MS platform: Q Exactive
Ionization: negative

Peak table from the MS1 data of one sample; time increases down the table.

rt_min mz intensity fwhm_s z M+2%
19.00 746.748 1.4e5 8 - -
19.00 799.732 1.0e5 8 - -
19.00 587.799 1.0e5 6 - -
19.00 832.716 1.0e5 8 - -
19.00 162.907 8.0e4 6 - -
19.00 200.958 7.9e4 19 - -
19.00 808.064 7.9e4 6 - -
19.00 188.949 6.7e4 6 - -
19.03 408.856 3.5e5 9 1 -
19.03 355.874 3.3e5 8 1 -
19.03 522.807 3.2e5 11 1 7
19.03 840.707 2.0e5 9 1 -
19.03 562.801 1.8e5 11 1 12
19.03 673.771 1.7e5 8 1 -
19.03 620.787 1.4e5 6 1 -
19.03 946.672 1.4e5 9 - -
19.03 681.758 1.1e5 6 1 -
19.03 567.803 1.1e5 8 - -
19.03 195.906 9.4e4 14 - -
19.03 311.882 7.9e4 12 - -
19.03 220.945 7.0e4 14 - -
19.03 118.927 6.8e4 15 - -
19.03 938.681 6.5e4 6 - -
19.03 326.910 6.3e4 11 - -
19.03 122.932 6.0e4 8 - -
19.03 461.838 5.9e4 8 - -
19.03 835.378 5.4e4 6 - -
19.03 392.881 5.1e4 11 - -
19.03 244.875 5.0e4 5 - -
19.05 628.774 2.7e5 9 1 7
19.05 456.835 6.1e5 9 1 -
19.05 194.906 5.3e5 15 - -
19.05 375.870 2.7e5 9 1 -
19.05 734.739 1.9e5 9 - -
19.05 701.754 1.1e5 8 - -
19.05 648.770 8.5e4 6 1 -
19.05 754.738 8.3e4 6 - -
19.05 787.722 8.2e4 8 - -
19.05 795.710 6.8e4 6 - -
19.05 575.791 6.2e4 6 - -
19.05 668.766 5.4e4 11 - -
19.07 689.745 7.3e4 6 1 -
19.08 95.986 5.6e5 6 - -
19.08 117.929 2.4e5 18 - -
19.08 312.876 1.4e5 9 - -
19.08 856.681 1.2e5 8 - -
19.08 363.861 1.0e5 8 1 -
19.08 284.899 1.0e5 11 - -
19.08 962.646 7.9e4 6 - -
19.08 709.740 6.1e4 6 - -
19.08 272.883 6.0e4 12 1 -
19.08 595.786 5.8e4 6 1 -
19.08 762.724 5.3e4 6 - -
19.08 815.706 4.7e4 6 - -
19.10 636.761 7.7e4 6 1 -
19.10 664.743 5.7e4 5 1 -
19.10 583.777 5.7e4 5 - -
19.10 383.857 5.6e4 8 1 -
19.10 603.773 4.8e4 6 1 -
19.10 472.809 2.8e5 8 - -
19.10 538.780 1.9e5 8 1 13
19.10 578.775 1.5e5 6 - -
19.10 644.748 1.4e5 6 1 12
19.10 750.716 1.4e5 8 - -
19.10 114.934 1.1e5 17 - -
19.10 286.917 7.6e4 11 - -
19.10 371.848 6.8e4 6 - -
19.10 656.757 6.5e4 7 1 -
19.10 477.812 6.2e4 5 - -
19.10 697.732 5.6e4 6 1 -
19.10 978.620 5.5e4 6 - -
19.10 591.764 4.8e4 6 1 -
19.12 424.830 1.4e5 6 1 -
19.12 652.735 5.0e4 5 1 -
19.13 89.025 4.1e5 23 - -
19.13 180.933 9.6e4 17 - -
19.13 766.689 9.3e4 8 - -
19.13 872.655 9.1e4 8 - -
19.13 594.748 8.8e4 6 - -
19.13 288.896 8.2e4 13 - -
19.13 619.749 5.8e4 6 1 -
19.13 599.751 4.7e4 5 1 -
19.15 366.845 5.7e5 10 1 15
19.15 432.817 5.4e5 8 1 11
19.15 554.757 1.6e5 8 - -
19.15 660.722 1.0e5 6 1 -
19.15 118.958 2.9e5 8 - -
19.15 488.783 1.8e5 9 - -
19.15 328.850 1.3e5 12 - -
19.15 200.942 9.1e4 18 - -
19.15 180.952 8.1e4 22 - -
19.15 676.698 7.9e4 7 - -
19.15 782.663 7.6e4 8 - -
19.15 304.870 7.2e4 14 - -
19.15 607.738 4.8e4 3 1 -
19.17 448.791 3.3e5 11 1 19
19.18 140.940 1.9e5 22 - -
19.18 570.730 1.3e5 9 - -
19.18 440.804 7.1e4 6 - -
19.18 610.725 6.0e4 6 - -
19.18 798.637 5.5e4 8 - -
19.20 382.819 4.0e5 14 1 23
19.20 692.672 5.9e4 9 1 39
19.20 161.958 2.2e5 23 - -
19.20 504.757 1.3e5 12 1 33
19.23 184.930 1.3e5 23 - -
19.23 708.645 6.8e4 9 - -
19.25 464.765 3.1e5 12 1 27
19.25 586.704 1.1e5 12 1 36
19.26 602.678 9.0e4 18 - -
19.28 480.738 3.3e5 20 - -
19.28 320.844 2.4e5 18 1 19
19.28 344.824 1.8e5 17 - -
19.28 520.731 1.1e5 15 - -
19.28 564.722 7.2e4 12 - -
19.31 398.793 4.0e5 20 1 32
19.31 482.736 1.1e5 20 - -
19.31 420.801 8.5e4 19 - -
19.31 458.757 8.4e4 20 - -
19.31 580.696 8.1e4 31 - -
19.31 442.783 6.2e4 12 - -
19.31 210.882 4.7e4 19 - -
19.33 97.984 1.4e5 31 - -
19.33 177.932 1.4e5 23 - -
19.33 116.964 5.4e4 26 - -
19.36 99.009 3.4e5 8 - -
19.36 119.002 2.0e5 29 - -
19.36 162.948 2.0e5 29 - -
19.36 141.974 1.7e5 31 - -
19.36 298.862 1.0e5 14 - -
19.36 196.926 4.8e4 25 - -
19.38 436.775 1.2e5 22 - -
19.38 74.968 1.5e5 33 - -
19.38 416.765 1.1e5 20 - -
19.38 536.704 8.3e4 23 - -
19.40 336.818 3.6e5 20 1 -
19.40 414.767 3.0e5 26 - -
19.41 496.712 2.3e5 25 1 43
19.41 260.906 9.0e4 11 - -
19.41 596.670 8.8e4 23 1 53
19.41 618.654 8.1e4 29 1 51
19.41 118.964 6.0e4 32 - -
19.41 718.610 4.8e4 23 - -
19.43 552.678 5.1e4 20 - -
19.44 474.731 7.4e4 18 - -
19.44 240.858 6.7e4 14 - -
19.44 634.627 6.4e4 22 - -
19.44 514.684 5.8e4 9 - -
19.44 116.964 5.3e4 16 - -
19.44 114.980 5.0e4 31 - -
19.44 161.953 5.0e4 33 - -
19.46 374.774 3.7e5 19 1 35
19.46 430.741 1.3e5 23 - -
19.46 338.816 9.8e4 20 - -
19.46 512.686 9.7e4 10 - -
19.46 432.739 5.5e4 20 - -
19.48 244.906 4.0e5 3 - -
19.48 326.852 3.4e5 3 - -
19.48 310.878 2.1e5 3 - -
19.48 366.845 1.6e5 3 - -
19.48 448.791 1.4e5 3 - -
19.48 328.850 5.2e4 3 - -
19.48 488.783 5.1e4 3 - -
19.49 99.009 2.9e5 6 - -
19.62 129.020 4.1e5 8 - -
19.62 99.009 3.7e5 5 1 -
19.74 310.878 9.1e4 3 - -
19.74 432.817 6.4e4 3 - -
19.75 117.019 3.8e5 12 - -
19.75 129.020 3.7e5 5 - -
